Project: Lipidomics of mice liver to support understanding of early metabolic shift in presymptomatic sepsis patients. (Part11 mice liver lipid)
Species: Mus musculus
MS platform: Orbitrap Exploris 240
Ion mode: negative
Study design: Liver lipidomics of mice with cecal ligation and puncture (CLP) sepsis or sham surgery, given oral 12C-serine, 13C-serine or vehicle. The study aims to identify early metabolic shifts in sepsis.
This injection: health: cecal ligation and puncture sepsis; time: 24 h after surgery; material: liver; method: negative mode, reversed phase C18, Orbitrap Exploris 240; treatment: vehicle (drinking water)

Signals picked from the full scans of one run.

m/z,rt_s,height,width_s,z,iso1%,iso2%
862.432,435,1.2e5,9,-,-,-
950.432,435,1.1e5,11,-,-,-
967.478,435,1.0e5,6,-,-,-
1090.412,435,7.1e4,5,-,-,-
201.071,436,2.0e5,10,-,-,-
227.494,436,1.1e5,9,-,-,-
297.047,436,7.4e4,10,-,-,-
203.074,436,2.4e5,8,-,-,-
958.524,436,1.8e5,13,-,-,-
910.440,436,1.3e5,8,1,68,85
916.432,436,1.0e5,10,-,-,-
895.471,436,7.2e4,7,-,-,-
818.530,437,2.7e5,12,1,55,-
767.538,437,1.8e5,7,-,-,-
803.196,437,1.3e5,11,-,-,-
960.538,437,1.2e5,10,-,-,-
805.195,437,1.0e5,6,-,-,-
862.480,437,1.0e5,8,-,-,-
449.312,437,9.5e4,15,-,-,-
265.148,437,7.9e4,12,-,-,-
902.591,438,3.1e5,9,1,72,-
878.523,438,3.0e5,12,-,-,-
910.523,438,2.3e5,16,-,-,-
847.478,438,2.0e5,12,-,-,-
949.440,438,1.4e5,9,-,-,-
277.184,438,1.0e5,14,-,-,-
924.481,438,3.6e5,11,-,-,-
685.481,438,3.6e5,20,-,-,-
817.534,438,2.8e5,13,-,-,-
206.643,438,8.9e4,10,-,-,-
291.200,438,7.6e4,8,-,-,-
876.490,439,2.6e5,12,1,65,-
941.543,439,1.3e5,12,1,75,-
344.135,439,9.4e4,14,-,-,-
912.571,439,8.3e4,8,-,-,-
977.435,439,6.9e4,7,-,-,-
860.475,439,3.9e5,12,1,53,-
846.469,439,3.0e5,11,-,-,-
825.504,439,1.1e5,10,-,-,-
880.527,439,9.7e4,3,-,-,-
915.462,439,7.9e4,8,-,-,-
944.424,439,7.8e4,5,-,-,-
1013.492,439,7.4e4,4,-,-,-
896.488,440,2.9e5,10,1,47,-
925.485,440,1.9e5,11,-,-,-
804.197,440,9.0e4,10,-,-,-
1021.424,440,7.6e4,4,-,-,-
1024.504,441,3.9e5,15,1,57,-
962.535,441,3.5e5,10,1,51,-
843.550,441,2.6e5,16,1,54,-
882.452,441,2.0e5,7,-,-,-
911.568,441,1.6e5,4,-,-,-
686.484,441,1.4e5,21,-,-,-
978.510,441,9.7e4,12,-,-,-
976.486,441,8.1e4,4,-,-,-
888.454,441,7.7e4,7,-,-,-
1031.533,441,6.8e4,7,-,-,-
820.466,441,2.7e5,14,1,61,-
1022.423,441,2.2e5,5,1,57,-
940.540,441,1.9e5,12,-,-,-
879.526,441,1.6e5,12,-,-,-
1090.410,441,1.3e5,6,-,-,-
944.476,441,1.1e5,5,-,-,-
248.960,441,9.0e4,11,-,-,-
1028.440,442,2.0e5,8,1,49,-
884.519,442,2.0e5,14,-,-,-
1092.492,442,1.9e5,7,1,49,-
946.492,442,1.1e5,13,-,-,-
909.448,442,1.0e5,12,-,-,-
968.485,442,9.1e4,8,1,54,-
966.471,443,1.4e5,8,-,-,-
1086.476,443,1.3e5,16,-,-,-
746.513,443,1.2e5,7,-,-,-
1030.523,443,1.1e5,5,-,-,-
1154.463,443,9.8e4,8,-,-,-
1014.480,443,8.8e4,6,-,-,-
973.507,443,6.7e4,12,-,-,-
966.409,443,6.7e4,5,-,-,-
222.028,443,7.9e4,12,-,-,-
313.054,443,6.4e4,7,-,-,-
727.511,443,6.4e4,7,-,-,-
310.931,444,8.7e4,7,-,-,-
228.960,445,2.4e5,10,-,-,-
271.007,445,1.6e5,9,-,-,-
434.871,445,8.5e4,5,-,-,-
1040.484,445,8.1e4,10,-,-,-
257.955,445,7.6e4,9,-,-,-
495.244,445,7.2e4,8,-,-,-
608.330,445,7.0e4,9,-,-,-
502.859,445,6.5e4,5,-,-,-
341.049,445,3.3e5,8,1,15,-
306.937,445,1.4e5,7,-,-,-
372.901,445,1.3e5,6,-,-,-
440.889,445,1.2e5,7,-,-,-
726.507,445,1.1e5,13,-,-,-
308.908,445,8.4e4,7,-,-,-
212.947,445,6.9e4,6,-,-,-
248.900,445,6.7e4,6,-,-,-
225.002,445,6.2e4,7,-,-,-
242.943,446,2.1e5,7,-,-,-
